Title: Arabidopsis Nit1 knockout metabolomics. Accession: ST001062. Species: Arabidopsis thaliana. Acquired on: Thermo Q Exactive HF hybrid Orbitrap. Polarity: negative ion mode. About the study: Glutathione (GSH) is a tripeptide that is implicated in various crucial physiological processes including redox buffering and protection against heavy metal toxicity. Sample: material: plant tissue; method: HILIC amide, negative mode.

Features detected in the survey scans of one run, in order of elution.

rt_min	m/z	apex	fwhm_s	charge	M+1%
3.87	395.1925	2.5e5	14	-	-
3.89	122.0236	7.8e5	7	1	8
3.90	448.1829	1.2e6	17	1	21
3.90	468.1305	1.1e6	17	1	26
3.90	132.8668	8.0e5	3	-	-
3.90	101.0232	5.6e5	14	-	-
3.91	114.0186	5.6e5	11	-	-
3.91	153.8676	2.9e5	31	-	-
3.93	72.9918	3.1e6	6	-	-
3.93	91.0025	2.0e6	7	-	-
3.93	100.0028	1.9e6	11	-	-
3.93	243.8813	4.8e5	11	-	-
3.93	117.3666	2.6e5	4	-	-
3.93	187.9413	2.1e5	18	-	-
3.94	277.8611	2.7e6	10	1	4
3.94	119.0224	1.8e6	6	-	-
3.94	147.0653	1.3e6	13	-	-
3.94	162.8382	1.2e6	17	-	-
3.94	216.9439	1.0e6	8	-	-
3.94	233.9343	8.9e5	10	-	-
3.94	241.8843	8.4e5	10	-	-
3.94	281.8551	8.4e5	10	-	-
3.94	206.9149	6.5e5	10	-	-
3.94	201.9965	4.6e5	9	-	-
3.94	149.0446	4.1e5	19	-	-
3.94	217.9705	3.8e5	10	-	-
3.94	321.0578	3.1e5	9	-	-
3.94	464.1777	3.1e5	11	-	-
3.94	100.0109	2.5e5	7	-	-
3.94	72.9919	2.3e6	5	-	-
3.94	116.6705	2.4e5	4	3	17
3.96	72.9918	2.7e6	7	-	-
3.96	309.0467	8.1e5	10	1	15
3.96	288.9655	7.0e5	6	-	-
3.96	141.8671	5.5e5	32	-	-
3.96	273.0021	5.1e5	6	-	-
3.96	235.9185	5.0e5	9	-	-
3.96	257.0281	4.3e5	5	-	-
3.96	291.0548	3.6e5	11	-	-
3.98	132.8668	1.1e6	7	-	-
3.98	240.0361	3.6e5	8	-	-
3.98	243.0641	3.1e5	8	-	-
3.98	377.1092	3.1e5	6	-	-
3.98	189.0763	2.9e5	6	-	-
4.00	115.9196	3.6e5	7	-	-
4.00	213.0169	2.5e5	6	-	-
4.00	117.0245	7.8e5	5	-	-
4.00	143.8642	3.4e5	32	-	-
4.00	167.0454	2.7e5	6	-	-
4.03	191.8545	5.3e5	32	-	-
4.03	311.1689	2.2e5	7	-	-
4.04	118.0216	2.2e6	3	-	-
4.04	100.9324	1.5e6	15	-	-
4.04	255.8223	9.8e5	14	-	-
4.04	161.0811	6.5e5	33	1	11
4.04	181.0711	5.2e5	5	-	-
4.04	144.9225	4.8e5	25	-	-
4.04	259.8164	2.9e5	14	-	-
4.07	89.0232	3.6e6	3	-	-
4.07	364.0891	8.2e5	14	1	13
4.07	257.8193	8.2e5	14	-	-
4.07	237.0438	3.0e5	7	-	-
4.08	347.0987	2.8e6	10	-	-
4.08	147.0653	2.1e6	13	1	8
4.08	115.0026	8.2e5	19	-	-
4.08	322.0935	4.7e5	8	1	16
4.08	116.9274	4.6e5	6	-	-
4.08	337.0700	3.1e5	12	1	15
4.09	100.0028	1.2e6	4	-	-
4.09	144.9225	4.4e5	13	-	-
4.10	133.0496	4.4e5	6	-	-
4.11	128.9585	2.2e5	15	-	-
4.12	388.0526	2.5e5	8	-	-
4.13	190.9279	1.2e6	34	-	-
4.13	350.0369	1.1e6	10	1	15
4.13	177.0398	1.1e6	7	1	8
4.13	146.9377	9.9e5	34	-	-
4.13	348.1022	4.5e5	11	1	15
4.13	387.1665	2.6e5	13	-	-
4.13	207.9183	2.5e5	11	-	-
4.14	132.8668	8.2e5	5	-	-
4.14	387.1302	8.0e5	6	1	20
4.15	186.1130	4.4e5	13	1	13
4.15	102.9476	3.2e5	33	-	-
4.15	74.9897	2.3e5	10	-	-
4.16	91.0025	2.0e6	6	-	-
4.16	85.0283	5.8e5	3	-	-
4.17	195.0328	4.1e5	13	-	-
4.18	112.9868	2.1e6	2	-	-
4.18	100.0028	1.6e6	4	-	-
4.18	145.0133	7.5e5	2	-	-
4.18	114.0185	5.0e5	7	-	-
4.18	355.8556	2.5e5	7	-	-
4.18	162.8382	1.8e6	10	-	-
4.18	351.8617	8.9e5	6	1	8
4.18	315.8848	7.3e5	6	-	-
4.18	317.8818	4.1e5	6	-	-
4.19	164.8353	5.5e5	23	-	-
4.19	140.9852	3.4e5	4	-	-
4.19	289.9243	2.1e5	7	-	-
4.21	83.0126	1.6e6	2	-	-
4.21	115.0025	1.5e6	6	-	-
4.21	100.0028	2.1e6	3	-	-
4.21	160.8411	1.9e6	22	-	-
4.21	162.8383	1.7e6	3	-	-
4.21	243.0510	1.6e6	10	1	10
4.21	132.8668	1.5e6	5	-	-
4.21	253.0389	1.1e6	5	-	-
4.21	323.0179	5.4e5	5	1	9
4.21	281.0516	5.4e5	11	-	-
4.21	189.0763	4.5e5	5	-	-
4.21	227.0193	4.2e5	11	-	-
4.21	263.0410	2.4e5	9	-	-
4.21	235.9976	2.2e5	11	-	-
4.22	145.0132	3.6e6	2	-	-
4.22	91.0025	1.9e6	4	-	-
4.22	103.0025	1.2e6	2	-	-
4.22	136.8621	4.8e5	9	-	-
4.22	172.9985	3.3e5	4	-	-
4.24	254.0033	3.5e5	5	-	-
4.24	89.0232	1.3e6	13	-	-
4.24	226.9830	6.0e5	7	-	-
4.24	151.0028	3.9e5	10	-	-
4.24	169.0135	3.2e5	10	-	-
4.25	124.9869	9.8e5	4	-	-
4.26	91.0025	2.0e6	5	-	-
4.27	100.0028	2.1e6	6	-	-
4.27	115.0025	2.0e6	3	-	-
4.27	132.8668	1.7e6	3	-	-
4.27	223.0458	1.4e6	6	-	-
4.27	134.8640	1.1e6	11	-	-
4.27	210.9825	1.0e6	6	-	-
4.27	177.0397	9.9e5	7	-	-
4.27	114.0185	7.6e5	19	-	-
4.27	88.9868	4.1e5	9	-	-
4.27	272.9346	4.0e5	7	-	-
4.27	320.0625	3.7e5	3	-	-
4.27	340.9239	3.6e5	6	-	-
4.27	262.9055	3.3e5	6	-	-
4.27	228.9302	3.3e5	5	-	-
4.27	166.9953	3.1e5	13	-	-
4.27	185.0084	2.7e5	6	-	-
4.27	215.0194	2.4e5	5	-	-
4.27	213.0168	2.3e5	5	-	-
4.27	170.9928	2.3e5	5	-	-
4.27	245.0069	2.2e5	6	-	-
4.27	208.9855	3.0e6	6	-	-
4.27	101.0232	2.5e6	9	-	-
4.27	400.9452	2.1e6	6	1	19
4.27	87.0075	2.1e6	8	-	-
4.27	391.0330	2.1e6	3	1	15
4.27	292.0313	1.8e6	12	-	-
4.27	309.0466	1.5e6	10	1	13
4.27	73.0282	1.3e6	11	-	-
4.27	287.0046	1.1e6	6	-	-
4.27	275.0412	1.1e6	6	-	-
4.27	63.5035	8.7e5	9	-	-
4.27	516.1517	8.6e5	3	-	-
4.27	159.0290	8.5e5	6	-	-
4.27	183.9993	8.4e5	4	-	-
4.27	353.0519	5.4e5	4	-	-
4.27	63.5046	5.2e5	9	-	-
4.27	390.0367	5.0e5	3	-	-
4.27	373.0225	5.0e5	2	-	-
4.27	409.0991	4.7e5	4	-	-
4.27	299.1137	3.9e5	2	-	-
4.27	130.9975	3.8e5	2	-	-
4.27	469.0815	3.5e5	3	-	-
4.27	154.9977	3.5e5	3	-	-
4.27	229.0551	3.4e5	2	-	-
4.27	517.2117	3.4e5	3	-	-
4.27	297.0982	3.3e5	1	-	-
4.27	217.0715	3.2e5	3	-	-
4.27	385.1508	3.2e5	2	-	-
4.27	503.1960	3.1e5	3	-	-
4.27	468.1304	3.1e5	5	-	-
4.27	276.0362	2.8e5	2	-	-
4.27	248.0234	2.6e5	3	-	-
4.27	303.0364	2.3e5	4	-	-
4.28	147.0289	2.4e6	8	-	-
4.28	86.7561	6.3e5	7	-	-
4.28	447.9592	3.9e5	5	-	-
4.28	86.7578	3.3e5	6	-	-
4.28	240.9965	2.6e5	4	-	-
4.29	115.0025	1.9e6	8	-	-
4.29	113.9902	9.4e5	9	1	14
4.29	361.1509	6.2e5	4	-	-
4.29	182.9694	4.5e5	8	-	-
4.29	189.0035	3.8e5	3	-	-
4.29	68.9969	3.8e5	9	-	-
4.29	435.9587	3.0e5	4	-	-
4.29	351.0573	3.0e5	5	-	-
4.29	174.0153	2.8e5	5	-	-
4.29	91.2589	2.4e5	5	-	-
4.30	173.0001	8.7e5	6	-	-
4.31	238.0285	6.5e5	8	-	-
4.31	253.9438	4.4e5	8	-	-
4.31	173.0213	2.3e5	7	-	-
4.31	385.0519	2.1e5	5	-	-
4.32	144.0010	3.6e6	5	-	-
